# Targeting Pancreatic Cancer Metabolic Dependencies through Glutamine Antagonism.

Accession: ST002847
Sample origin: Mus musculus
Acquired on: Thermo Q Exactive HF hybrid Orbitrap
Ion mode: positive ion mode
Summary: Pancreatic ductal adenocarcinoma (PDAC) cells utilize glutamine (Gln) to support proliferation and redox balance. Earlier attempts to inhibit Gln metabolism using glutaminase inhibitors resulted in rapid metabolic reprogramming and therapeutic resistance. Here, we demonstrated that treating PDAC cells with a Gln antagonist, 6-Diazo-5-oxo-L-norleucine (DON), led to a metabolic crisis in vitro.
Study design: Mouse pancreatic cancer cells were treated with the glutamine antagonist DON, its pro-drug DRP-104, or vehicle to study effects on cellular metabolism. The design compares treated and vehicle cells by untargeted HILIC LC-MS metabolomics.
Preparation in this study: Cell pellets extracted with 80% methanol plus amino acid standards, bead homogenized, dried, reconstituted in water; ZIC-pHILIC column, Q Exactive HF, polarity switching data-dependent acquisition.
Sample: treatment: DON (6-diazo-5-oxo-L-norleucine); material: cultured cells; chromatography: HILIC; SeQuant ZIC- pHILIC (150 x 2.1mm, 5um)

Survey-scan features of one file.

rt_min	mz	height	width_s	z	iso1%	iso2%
14.21	298.052	3.3e4	10	-	-	-
14.21	744.081	3.0e4	18	-	-	-
14.21	543.047	2.9e4	11	-	-	-
14.28	449.076	8.1e4	14	-	-	-
14.28	148.060	5.4e4	20	-	-	-
14.28	453.083	4.2e4	14	-	-	-
14.32	374.080	4.7e4	14	-	-	-
14.32	78.104	3.0e4	12	-	-	-
14.34	370.073	9.4e4	15	-	-	-
14.45	300.891	8.4e4	28	-	-	-
14.45	198.943	6.5e4	36	-	-	-
14.45	121.966	4.1e4	98	-	-	-
14.45	254.938	3.4e4	38	-	-	-
14.47	220.925	9.3e4	29	-	-	-
14.47	380.857	5.3e4	21	-	-	-
14.52	374.155	3.1e4	14	-	-	-
14.58	104.126	7.7e4	8	-	-	-
14.58	104.087	6.3e4	6	-	-	-
14.58	78.103	4.0e4	31	-	-	-
14.61	88.076	1.2e5	84	-	-	-
14.61	164.930	6.5e4	32	-	-	-
14.61	340.080	4.4e4	15	-	-	-
14.61	104.145	4.3e4	6	-	-	-
14.61	290.145	3.4e4	13	-	-	-
14.65	121.997	5.9e4	36	-	-	-
14.68	78.104	6.2e4	5	-	-	-
14.68	508.001	5.9e4	42	-	-	-
14.68	128.954	3.2e4	11	-	-	-
14.70	122.042	8.1e4	8	-	-	-
14.70	78.093	7.7e4	6	-	-	-
14.70	78.104	7.1e4	12	-	-	-
14.70	291.081	4.8e4	12	-	-	-
14.70	354.034	3.0e4	34	-	-	-
14.72	488.082	4.6e4	12	-	-	-
14.72	831.111	3.0e4	11	-	-	-
14.74	88.076	1.5e5	6	-	-	-
14.74	122.020	1.1e5	8	-	-	-
14.74	104.096	1.0e5	21	-	-	-
14.74	313.063	9.4e4	13	-	-	-
14.74	78.082	7.8e4	10	-	-	-
